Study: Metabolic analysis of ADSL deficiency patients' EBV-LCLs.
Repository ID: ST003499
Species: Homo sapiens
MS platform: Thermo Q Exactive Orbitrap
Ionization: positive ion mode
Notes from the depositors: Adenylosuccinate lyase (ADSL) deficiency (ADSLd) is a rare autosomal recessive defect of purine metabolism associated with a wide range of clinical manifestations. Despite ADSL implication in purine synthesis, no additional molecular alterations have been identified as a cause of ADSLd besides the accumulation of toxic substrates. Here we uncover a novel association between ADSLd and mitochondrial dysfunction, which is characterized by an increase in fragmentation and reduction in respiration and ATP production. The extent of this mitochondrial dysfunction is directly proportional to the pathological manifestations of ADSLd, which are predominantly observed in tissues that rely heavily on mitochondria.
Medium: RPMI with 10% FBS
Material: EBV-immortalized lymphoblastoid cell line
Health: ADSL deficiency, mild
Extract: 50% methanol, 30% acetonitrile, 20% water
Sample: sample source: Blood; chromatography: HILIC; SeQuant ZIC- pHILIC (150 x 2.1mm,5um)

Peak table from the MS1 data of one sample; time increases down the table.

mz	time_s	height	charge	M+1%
648.821	1094	1.9e5	-	-
374.893	1094	1.8e5	-	-
440.839	1094	1.7e5	-	-
586.821	1094	1.4e5	-	-
292.882	1094	1.3e5	-	-
670.802	1094	1.1e5	-	-
710.821	1094	1.1e5	-	-
243.120	1094	8.2e4	-	-
148.087	1094	7.8e4	-	-
268.902	1096	6.6e5	-	-
396.875	1096	5.3e5	-	-
290.910	1096	2.0e5	-	-
84.911	1096	1.1e5	-	-
336.871	1096	9.5e4	-	-
324.860	1096	8.7e4	-	-
212.084	1096	7.1e4	-	-
228.910	1097	5.1e5	-	-
224.912	1097	4.5e5	-	-
98.984	1097	3.3e5	-	-
186.918	1097	3.3e5	-	-
228.007	1097	1.9e5	-	-
372.830	1098	1.8e5	-	-
434.831	1098	1.1e5	-	-
412.823	1098	8.4e4	-	-
308.856	1098	7.5e4	-	-
271.151	1098	7.1e4	-	-
306.858	1099	4.7e5	-	-
350.848	1099	3.7e5	-	-
412.848	1099	2.1e5	-	-
284.876	1099	1.6e5	-	-
284.867	1099	1.4e5	-	-
180.904	1099	1.4e5	-	-
558.831	1099	1.3e5	-	-
496.831	1099	1.2e5	-	-
328.866	1101	3.9e5	-	-
218.896	1101	3.4e5	-	-
122.946	1101	3.0e5	-	-
244.884	1101	2.6e5	-	-
80.954	1101	2.2e5	-	-
268.864	1101	2.0e5	-	-
79.990	1101	1.6e5	-	-
574.805	1101	1.1e5	-	-
306.884	1101	9.6e4	-	-
390.866	1101	7.5e4	-	-
202.892	1102	2.6e5	-	-
178.903	1102	1.9e5	-	-
219.930	1102	1.5e5	-	-
158.922	1102	8.8e4	-	-
388.804	1102	7.3e4	-	-
282.839	1103	7.5e5	-	-
98.984	1103	2.9e5	-	-
366.822	1103	1.9e5	-	-
322.832	1103	1.9e5	-	-
284.837	1103	1.8e5	-	-
428.822	1103	1.3e5	-	-
156.945	1103	8.8e4	-	-
300.841	1103	8.4e4	-	-
242.042	1103	8.1e4	-	-
262.856	1103	7.4e4	-	-
178.873	1105	8.7e5	-	-
96.928	1105	4.7e5	-	-
298.813	1105	3.8e5	-	-
364.964	1105	3.7e5	-	-
260.858	1105	3.4e5	-	-
344.840	1105	2.3e5	-	-
218.866	1105	2.2e5	-	-
234.870	1105	2.0e5	-	-
138.919	1105	1.8e5	-	-
194.877	1105	1.6e5	-	-
360.814	1105	1.4e5	-	-
444.796	1105	1.3e5	-	-
300.812	1105	1.1e5	-	-
382.796	1105	1.0e5	-	-
322.858	1105	9.6e4	-	-
338.806	1105	9.6e4	-	-
288.007	1105	8.6e4	-	-
590.778	1105	8.1e4	-	-
180.872	1105	7.1e4	-	-
276.831	1106	1.6e5	-	-
250.843	1106	7.1e4	-	-
172.152	1107	7.1e4	-	-
342.139	1108	4.0e5	-	-
288.108	1108	9.5e4	-	-
317.115	1108	8.4e4	-	-
231.099	1108	7.9e4	-	-
174.896	1108	7.4e4	-	-
332.162	1108	7.3e4	-	-
325.177	1110	7.8e5	1	16
366.961	1110	3.3e5	1	14
243.981	1110	2.8e5	-	-
255.063	1110	2.3e5	-	-
156.042	1110	1.7e5	-	-
421.174	1110	1.5e5	-	-
232.842	1110	1.3e5	-	-
198.923	1110	1.3e5	-	-
96.044	1110	9.1e4	-	-
306.118	1110	9.1e4	-	-
232.040	1111	3.8e5	1	12
184.073	1111	8.5e4	-	-
277.095	1112	4.4e5	1	17
98.984	1112	3.4e5	-	-
153.958	1112	1.9e5	-	-
112.931	1112	8.2e4	-	-
209.069	1114	8.2e4	-	-
828.422	1115	7.8e4	-	-
244.058	1115	7.1e4	-	-
290.884	1121	1.8e5	-	-
139.050	1121	1.0e5	-	-
284.867	1121	8.9e4	-	-
168.066	1121	7.2e4	-	-
334.874	1122	1.2e5	-	-
356.856	1122	7.4e4	-	-
173.078	1124	1.1e5	-	-
710.220	1125	1.3e5	-	-
137.984	1127	3.9e5	-	-
87.092	1127	1.2e5	-	-
309.204	1129	4.2e5	-	-
175.119	1129	1.7e5	-	-
237.170	1129	7.9e4	-	-
167.082	1129	7.6e4	-	-
828.089	1130	1.4e5	-	-
380.900	1130	1.1e5	-	-
526.883	1130	7.9e4	-	-
98.984	1131	4.2e5	-	-
296.918	1131	1.8e5	-	-
402.882	1131	1.1e5	-	-
274.910	1133	3.3e5	-	-
318.900	1133	2.3e5	-	-
340.882	1133	1.2e5	-	-
226.904	1133	1.1e5	-	-
827.921	1133	1.0e5	-	-
710.077	1134	1.5e5	-	-
252.928	1135	1.1e5	-	-
828.255	1136	1.1e5	-	-
350.987	1138	1.3e5	-	-
414.850	1144	8.6e4	-	-
167.082	1144	8.3e4	-	-
242.914	1145	1.0e5	-	-
151.112	1145	8.8e4	-	-
308.886	1147	2.0e5	-	-
98.984	1148	3.8e5	-	-
151.032	1148	8.3e4	-	-
220.178	1150	7.7e4	-	-
709.791	1153	1.7e5	-	-
709.934	1153	1.4e5	-	-
111.067	1154	9.6e4	-	-
212.064	1154	9.2e4	-	-
98.984	1155	4.1e5	-	-
144.085	1155	7.2e4	-	-
215.164	1157	1.1e5	-	-
165.068	1157	8.9e4	-	-
266.897	1157	7.2e4	-	-
142.948	1159	1.4e5	-	-
164.930	1164	2.1e5	-	-
520.332	1167	9.4e4	-	-
180.964	1167	8.7e4	-	-
235.137	1169	7.8e4	-	-
146.165	1169	7.4e4	-	-
212.081	1171	8.8e4	-	-
124.041	1173	9.0e4	-	-
209.154	1173	7.7e4	-	-
272.150	1173	7.1e4	-	-
166.065	1177	1.2e5	-	-
828.421	1178	7.6e4	-	-
120.972	1181	7.2e4	-	-
167.082	1182	1.1e5	-	-
372.066	1182	7.9e4	-	-
140.021	1183	1.4e5	-	-
202.922	1186	5.5e5	-	-
306.254	1186	1.2e5	-	-
186.944	1187	1.2e5	-	-
212.063	1187	8.4e4	-	-
190.127	1189	1.2e5	-	-
292.908	1189	8.1e4	-	-
256.059	1189	7.4e4	-	-
143.011	1190	8.7e4	-	-
318.264	1191	1.2e5	-	-
164.067	1194	6.8e5	-	-
98.984	1194	4.0e5	-	-
710.220	1194	1.2e5	-	-
141.051	1201	2.1e5	-	-
157.029	1203	2.5e5	-	-
212.127	1204	1.4e5	-	-
127.075	1204	8.1e4	-	-
123.040	1209	6.5e5	-	-
152.128	1209	9.4e4	-	-
98.984	1213	4.2e5	-	-
116.002	1213	1.1e5	-	-
140.972	1214	1.4e5	-	-
140.068	1215	1.1e5	-	-
374.063	1217	8.5e4	-	-
125.038	1223	1.1e5	-	-
128.107	1223	7.3e4	-	-
236.073	1224	3.4e5	-	-
162.984	1224	1.3e5	-	-
167.013	1224	8.1e4	-	-
216.066	1226	5.6e5	-	-
275.104	1226	1.8e5	-	-
445.165	1227	2.6e5	-	-
119.040	1228	1.6e5	-	-
212.081	1228	9.0e4	-	-
235.080	1231	5.2e5	-	-
212.062	1232	9.1e4	-	-
212.106	1233	2.0e5	-	-
315.158	1237	1.4e5	-	-
182.024	1237	1.3e5	-	-
143.040	1238	4.1e5	-	-
212.064	1241	1.1e5	-	-
98.984	1242	3.4e5	-	-
244.079	1242	7.1e4	-	-
136.950	1243	1.8e5	-	-
122.547	1243	7.7e4	-	-
193.095	1245	4.8e5	-	-
164.981	1250	7.4e4	-	-
224.186	1250	7.3e4	-	-
177.112	1251	7.5e4	-	-
149.117	1252	2.3e5	-	-
124.041	1252	8.1e4	-	-
181.048	1252	7.7e4	-	-
98.984	1255	3.7e5	-	-
401.247	1256	8.5e4	-	-
218.110	1257	1.4e5	-	-
182.081	1257	7.1e4	-	-
346.032	1259	4.9e5	-	-
173.081	1259	1.5e5	-	-
141.091	1259	8.9e4	-	-
98.984	1260	4.9e5	-	-
214.099	1260	2.7e5	-	-
212.085	1260	2.4e5	-	-
162.929	1260	2.2e5	-	-
212.104	1260	1.9e5	-	-
236.113	1260	1.7e5	-	-
169.086	1260	1.0e5	-	-
212.109	1260	8.7e4	-	-
131.082	1260	8.4e4	-	-
191.164	1260	8.3e4	-	-
159.065	1260	8.0e4	-	-
178.107	1260	7.8e4	-	-
348.029	1261	1.8e5	-	-
134.081	1261	1.5e5	-	-
213.094	1263	1.7e5	-	-
354.285	1263	8.8e4	-	-
155.070	1263	7.6e4	-	-
570.457	1264	1.0e5	-	-
145.134	1264	9.0e4	-	-
304.212	1264	8.4e4	-	-
365.207	1264	8.3e4	-	-
370.234	1264	7.1e4	-	-
212.106	1265	2.3e5	-	-
162.076	1265	1.0e5	-	-
215.023	1265	9.9e4	-	-
223.133	1266	1.1e5	-	-
155.107	1266	1.0e5	-	-
168.069	1266	8.3e4	-	-
98.984	1268	4.6e5	-	-
512.416	1268	1.0e5	-	-
247.129	1268	8.6e4	-	-
153.066	1268	8.1e4	-	-
162.112	1268	7.3e4	-	-
175.108	1268	7.2e4	-	-
406.222	1269	1.1e5	-	-
215.094	1269	1.1e5	-	-
240.159	1269	9.8e4	-	-
283.175	1269	8.5e4	-	-
221.154	1269	8.0e4	-	-
212.062	1269	7.5e4	-	-
209.117	1269	7.1e4	-	-
482.405	1270	3.4e5	1	32
424.363	1270	2.6e5	-	-
468.390	1270	1.6e5	-	-
139.050	1270	1.2e5	-	-
265.143	1270	1.1e5	-	-
239.164	1270	1.0e5	-	-
267.172	1270	9.4e4	-	-
139.075	1270	8.4e4	-	-
343.295	1270	8.1e4	-	-
453.398	1270	7.8e4	-	-
270.170	1270	7.3e4	-	-
242.139	1270	7.2e4	-	-
256.154	1270	7.1e4	-	-
438.379	1271	5.1e5	1	26
135.102	1271	3.0e5	-	-
496.421	1271	2.2e5	1	30
526.431	1271	1.9e5	1	39
540.447	1271	1.3e5	-	-
313.191	1271	1.1e5	-	-
239.128	1271	9.8e4	-	-
238.144	1271	8.9e4	-	-
302.196	1271	8.6e4	-	-
269.175	1271	8.4e4	-	-
223.169	1271	8.4e4	-	-
171.102	1271	8.4e4	-	-
220.133	1271	8.2e4	-	-
187.097	1271	7.7e4	-	-
366.227	1271	7.6e4	-	-
169.122	1271	7.2e4	-	-
193.122	1271	7.2e4	-	-
197.117	1273	2.7e5	-	-
316.188	1273	2.2e5	-	-
286.201	1273	1.4e5	-	-
267.159	1273	1.2e5	-	-
249.149	1273	1.1e5	-	-
284.186	1273	1.1e5	-	-
300.181	1273	1.0e5	-	-
207.138	1273	1.0e5	-	-
215.103	1273	9.7e4	-	-
109.065	1273	8.8e4	-	-
293.174	1273	8.6e4	-	-
338.196	1273	8.4e4	-	-
330.217	1273	8.0e4	-	-
196.133	1273	7.8e4	-	-
340.212	1273	7.7e4	-	-
326.196	1273	7.5e4	-	-
312.180	1273	7.2e4	-	-
394.353	1274	4.6e5	1	24
452.394	1274	3.2e5	-	-
380.337	1274	2.0e5	-	-
235.169	1274	1.3e5	-	-
282.170	1274	1.0e5	-	-
352.212	1274	9.8e4	-	-
212.149	1274	8.2e4	-	-
125.096	1274	7.8e4	-	-
364.212	1274	7.2e4	-	-
237.148	1275	1.2e5	-	-
336.311	1275	1.2e5	-	-
130.967	1275	1.1e5	-	-
254.175	1275	1.0e5	-	-
184.133	1275	9.0e4	-	-
255.159	1275	8.1e4	-	-
283.154	1275	8.1e4	-	-
151.112	1275	8.0e4	-	-
226.180	1275	7.7e4	-	-
336.180	1275	7.7e4	-	-
321.206	1275	7.6e4	-	-
156.113	1275	7.6e4	-	-
261.160	1275	7.2e4	-	-
240.170	1275	7.1e4	-	-
98.984	1277	5.0e5	-	-
288.253	1277	2.6e5	-	-
251.175	1277	1.9e5	-	-
256.175	1277	1.6e5	-	-
307.190	1277	9.1e4	-	-
212.165	1277	8.8e4	-	-
226.144	1277	7.8e4	-	-
152.107	1277	7.5e4	-	-
251.164	1278	1.7e5	-	-
212.128	1278	1.6e5	-	-
209.154	1278	1.1e5	-	-
252.159	1278	9.6e4	-	-
238.180	1278	9.3e4	-	-
186.912	1278	9.0e4	-	-
310.200	1278	8.9e4	-	-
290.186	1278	8.7e4	-	-
214.144	1278	8.2e4	-	-
310.235	1278	8.0e4	-	-
333.206	1278	7.6e4	-	-
305.174	1278	7.3e4	-	-
286.165	1278	7.3e4	-	-
350.326	1279	4.1e5	1	20
408.368	1279	3.0e5	1	31
212.085	1279	2.1e5	-	-
237.196	1279	1.8e5	-	-
212.087	1279	1.7e5	-	-
196.080	1279	1.6e5	-	-
224.164	1279	1.2e5	-	-
230.248	1279	1.0e5	-	-
183.113	1279	9.2e4	-	-
237.185	1279	8.9e4	-	-
268.154	1279	8.7e4	-	-
129.127	1279	8.6e4	-	-
153.066	1279	7.8e4	-	-
268.191	1279	7.7e4	-	-
164.107	1279	7.5e4	-	-
131.082	1279	7.4e4	-	-
266.175	1279	7.4e4	-	-
201.160	1279	7.3e4	-	-
181.122	1280	1.6e5	-	-
225.148	1280	1.3e5	-	-
195.138	1280	9.3e4	-	-
247.227	1280	8.1e4	-	-
264.253	1280	7.4e4	-	-
210.113	1280	7.2e4	-	-
364.342	1282	2.4e5	-	-
209.165	1282	1.0e5	-	-
316.284	1282	9.6e4	-	-
292.285	1282	9.2e4	-	-
99.067	1282	8.9e4	-	-
133.086	1282	8.7e4	-	-
208.170	1283	1.4e5	-	-
211.133	1283	9.6e4	-	-
211.108	1283	7.5e4	-	-
261.242	1283	7.3e4	-	-
289.274	1283	7.2e4	-	-
139.050	1284	1.3e5	-	-
233.154	1284	1.0e5	-	-
253.143	1284	7.9e4	-	-
301.141	1285	1.3e5	-	-
306.300	1285	1.0e5	-	-
182.081	1285	8.5e4	-	-
272.258	1285	7.2e4	-	-
